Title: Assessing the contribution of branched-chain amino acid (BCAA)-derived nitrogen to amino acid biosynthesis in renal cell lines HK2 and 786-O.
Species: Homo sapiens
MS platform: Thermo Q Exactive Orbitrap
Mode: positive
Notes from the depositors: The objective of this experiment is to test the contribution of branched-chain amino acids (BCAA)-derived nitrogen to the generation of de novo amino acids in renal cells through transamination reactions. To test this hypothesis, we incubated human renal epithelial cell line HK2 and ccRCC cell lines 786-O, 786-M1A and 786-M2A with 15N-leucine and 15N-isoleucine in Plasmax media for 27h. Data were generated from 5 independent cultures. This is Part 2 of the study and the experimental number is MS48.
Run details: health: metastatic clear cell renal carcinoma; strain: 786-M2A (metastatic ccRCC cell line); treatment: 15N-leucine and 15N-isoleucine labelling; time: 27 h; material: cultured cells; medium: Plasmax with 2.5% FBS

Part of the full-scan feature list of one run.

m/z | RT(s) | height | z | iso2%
142.948 | 737 | 1.0e6 | - | -
218.984 | 737 | 8.1e5 | - | -
447.066 | 737 | 6.0e5 | 1 | -
140.010 | 737 | 4.6e5 | - | -
172.096 | 737 | 3.0e5 | - | -
190.957 | 737 | 2.0e5 | - | -
324.058 | 737 | 1.8e5 | - | -
139.098 | 737 | 1.1e5 | - | -
163.097 | 737 | 8.6e4 | - | -
98.984 | 738 | 9.7e5 | - | -
103.955 | 738 | 8.9e5 | - | -
105.953 | 738 | 3.9e5 | - | -
122.071 | 738 | 3.8e5 | - | -
316.960 | 738 | 2.7e5 | - | -
203.006 | 738 | 2.2e5 | - | -
188.957 | 738 | 2.2e5 | - | -
158.081 | 738 | 2.1e5 | - | -
144.976 | 738 | 2.1e5 | - | -
373.910 | 738 | 2.0e5 | - | -
144.987 | 738 | 1.8e5 | - | -
144.963 | 738 | 1.3e5 | - | -
550.819 | 738 | 1.2e5 | - | -
140.082 | 738 | 1.2e5 | - | -
247.226 | 738 | 1.1e5 | - | -
353.920 | 738 | 9.2e4 | - | -
578.773 | 738 | 8.8e4 | - | -
436.878 | 739 | 1.2e5 | - | -
317.287 | 739 | 8.5e4 | - | -
276.195 | 741 | 9.1e5 | - | -
429.032 | 741 | 5.0e5 | 1 | -
236.994 | 741 | 1.5e5 | - | -
260.127 | 741 | 1.3e5 | - | -
540.445 | 741 | 8.8e4 | - | -
260.010 | 742 | 3.7e5 | - | -
121.966 | 742 | 2.0e5 | - | -
187.999 | 742 | 1.7e5 | - | -
147.977 | 742 | 1.2e5 | - | -
419.314 | 742 | 9.6e4 | - | -
300.983 | 742 | 9.0e4 | - | -
145.979 | 743 | 2.4e5 | - | -
260.221 | 743 | 2.4e5 | - | -
280.164 | 743 | 1.7e5 | - | -
264.158 | 743 | 1.4e5 | - | -
261.036 | 743 | 9.5e4 | - | -
316.284 | 744 | 3.8e5 | - | -
338.901 | 744 | 1.9e5 | - | -
275.934 | 744 | 1.7e5 | - | -
243.026 | 744 | 1.2e5 | - | -
256.175 | 744 | 8.9e4 | - | -
126.055 | 744 | 8.4e4 | - | -
176.961 | 746 | 4.6e5 | - | -
162.112 | 746 | 2.3e5 | - | -
177.957 | 746 | 1.3e5 | - | -
228.122 | 746 | 1.2e5 | - | -
212.105 | 747 | 2.9e5 | - | -
423.031 | 747 | 2.5e5 | - | -
406.005 | 747 | 2.4e5 | - | -
567.060 | 747 | 1.8e5 | - | -
257.149 | 747 | 1.7e5 | - | -
639.122 | 747 | 1.4e5 | - | -
180.101 | 747 | 1.2e5 | - | -
589.042 | 748 | 5.5e5 | 1 | -
177.050 | 748 | 4.9e5 | - | -
170.117 | 748 | 1.8e5 | - | -
212.108 | 748 | 1.2e5 | - | -
159.040 | 748 | 1.2e5 | - | -
256.927 | 748 | 1.1e5 | - | -
665.037 | 748 | 1.0e5 | - | -
270.147 | 748 | 1.0e5 | - | -
217.987 | 748 | 9.3e4 | - | -
232.190 | 750 | 3.5e5 | 1 | -
135.041 | 750 | 1.5e5 | - | -
178.047 | 751 | 1.5e5 | - | -
611.024 | 751 | 1.5e5 | - | -
193.133 | 751 | 1.3e5 | - | -
199.032 | 751 | 1.1e5 | - | -
146.974 | 751 | 9.3e4 | - | -
134.044 | 752 | 4.9e5 | - | -
260.196 | 752 | 4.4e5 | - | -
144.976 | 752 | 2.0e5 | - | -
262.143 | 752 | 1.7e5 | - | -
233.149 | 752 | 9.7e4 | - | -
258.662 | 753 | 4.1e5 | - | -
291.129 | 753 | 2.1e5 | - | -
101.107 | 753 | 1.8e5 | - | -
212.081 | 753 | 1.0e5 | - | -
179.127 | 753 | 9.0e4 | - | -
146.986 | 753 | 8.7e4 | - | -
144.977 | 755 | 1.5e5 | - | -
188.091 | 755 | 1.1e5 | - | -
155.046 | 756 | 1.5e5 | - | -
134.117 | 756 | 1.4e5 | - | -
380.857 | 757 | 2.4e5 | - | -
538.082 | 758 | 2.0e5 | - | -
458.860 | 758 | 1.7e5 | - | -
259.163 | 758 | 1.2e5 | - | -
176.037 | 758 | 8.9e4 | - | -
550.062 | 761 | 2.1e5 | 3 | -
347.166 | 761 | 1.1e5 | - | -
549.509 | 761 | 9.5e4 | - | -
261.242 | 761 | 8.8e4 | - | -
186.112 | 761 | 8.7e4 | - | -
98.984 | 762 | 8.3e5 | - | -
712.220 | 762 | 2.1e5 | 1 | -
198.112 | 762 | 1.5e5 | - | -
616.816 | 762 | 1.3e5 | - | -
428.091 | 762 | 8.9e4 | - | -
252.003 | 762 | 8.6e4 | - | -
427.094 | 763 | 3.2e5 | - | -
720.932 | 763 | 9.2e4 | - | -
707.506 | 765 | 1.2e6 | - | -
706.650 | 765 | 9.5e5 | - | -
706.080 | 765 | 8.9e5 | - | -
706.366 | 765 | 7.4e5 | - | -
619.444 | 765 | 6.5e5 | - | -
609.688 | 765 | 9.1e4 | - | -
383.216 | 765 | 8.5e4 | - | -
707.649 | 766 | 8.0e5 | - | -
705.937 | 766 | 7.0e5 | - | -
261.036 | 766 | 2.2e5 | - | -
225.015 | 766 | 1.7e5 | - | -
127.039 | 766 | 1.5e5 | - | -
613.441 | 766 | 1.2e5 | - | -
549.841 | 766 | 1.1e5 | - | -
706.508 | 767 | 7.4e5 | - | -
283.018 | 767 | 2.4e5 | - | -
360.883 | 767 | 1.9e5 | - | -
243.026 | 767 | 1.5e5 | - | -
619.944 | 767 | 8.9e4 | - | -
617.695 | 768 | 5.4e5 | - | -
705.794 | 768 | 4.4e5 | - | -
243.140 | 768 | 4.2e5 | 2 | -
619.694 | 768 | 2.3e5 | - | -
484.275 | 768 | 1.8e5 | - | -
611.184 | 768 | 1.2e5 | - | -
613.065 | 768 | 9.4e4 | - | -
616.441 | 768 | 9.3e4 | - | -
616.565 | 768 | 8.8e4 | - | -
706.223 | 770 | 7.9e5 | - | -
619.569 | 770 | 4.0e5 | - | -
550.285 | 770 | 1.4e5 | - | -
305.097 | 770 | 1.2e5 | - | -
549.398 | 771 | 1.3e5 | 3 | -
275.257 | 771 | 1.3e5 | - | -
462.145 | 771 | 1.1e5 | - | -
98.984 | 772 | 8.3e5 | - | -
262.906 | 772 | 5.7e5 | - | -
707.792 | 772 | 3.9e5 | - | -
382.865 | 772 | 2.2e5 | - | -
372.544 | 772 | 1.5e5 | - | -
619.818 | 772 | 1.4e5 | - | -
176.091 | 772 | 1.2e5 | - | -
613.315 | 772 | 1.1e5 | - | -
744.080 | 773 | 1.9e5 | 1 | -
500.816 | 773 | 1.2e5 | - | -
665.403 | 773 | 9.2e4 | - | -
550.174 | 775 | 2.2e5 | - | -
480.842 | 775 | 1.2e5 | - | -
712.501 | 775 | 1.2e5 | - | -
708.220 | 775 | 1.1e5 | - | -
184.081 | 775 | 8.8e4 | - | -
263.087 | 776 | 2.1e5 | - | -
221.138 | 776 | 1.1e5 | - | -
92.070 | 776 | 8.8e4 | - | -
98.984 | 777 | 7.8e5 | - | -
550.396 | 777 | 9.3e4 | - | -
549.951 | 779 | 1.4e5 | - | -
620.819 | 779 | 1.1e5 | - | -
205.085 | 779 | 9.3e4 | - | -
290.145 | 779 | 9.1e4 | - | -
712.148 | 780 | 2.3e5 | - | -
154.086 | 780 | 1.1e5 | - | -
262.123 | 780 | 9.3e4 | - | -
206.151 | 780 | 9.3e4 | - | -
212.079 | 781 | 1.1e5 | - | -
226.180 | 781 | 9.6e4 | - | -
712.574 | 782 | 1.8e5 | - | -
238.037 | 782 | 8.6e4 | - | -
746.096 | 784 | 4.9e5 | 1 | -
349.066 | 785 | 9.6e4 | - | -
336.310 | 785 | 9.0e4 | - | -
712.859 | 786 | 2.4e5 | - | -
175.144 | 786 | 2.0e5 | - | -
212.108 | 786 | 1.8e5 | - | -
713.074 | 786 | 1.7e5 | - | -
622.815 | 786 | 1.4e5 | - | -
259.092 | 786 | 8.8e4 | - | -
213.159 | 786 | 8.7e4 | - | -
214.098 | 788 | 4.8e5 | 1 | -
212.127 | 788 | 2.0e5 | - | -
444.030 | 788 | 1.6e5 | - | -
262.897 | 788 | 1.2e5 | - | -
529.969 | 789 | 2.0e5 | - | -
710.361 | 790 | 9.3e5 | - | -
621.317 | 790 | 9.3e5 | 2 | -
711.216 | 790 | 9.1e5 | 1 | -
622.065 | 790 | 8.2e5 | - | -
98.984 | 790 | 8.0e5 | - | -
621.442 | 790 | 6.5e5 | 2 | -
212.105 | 790 | 4.0e5 | - | -
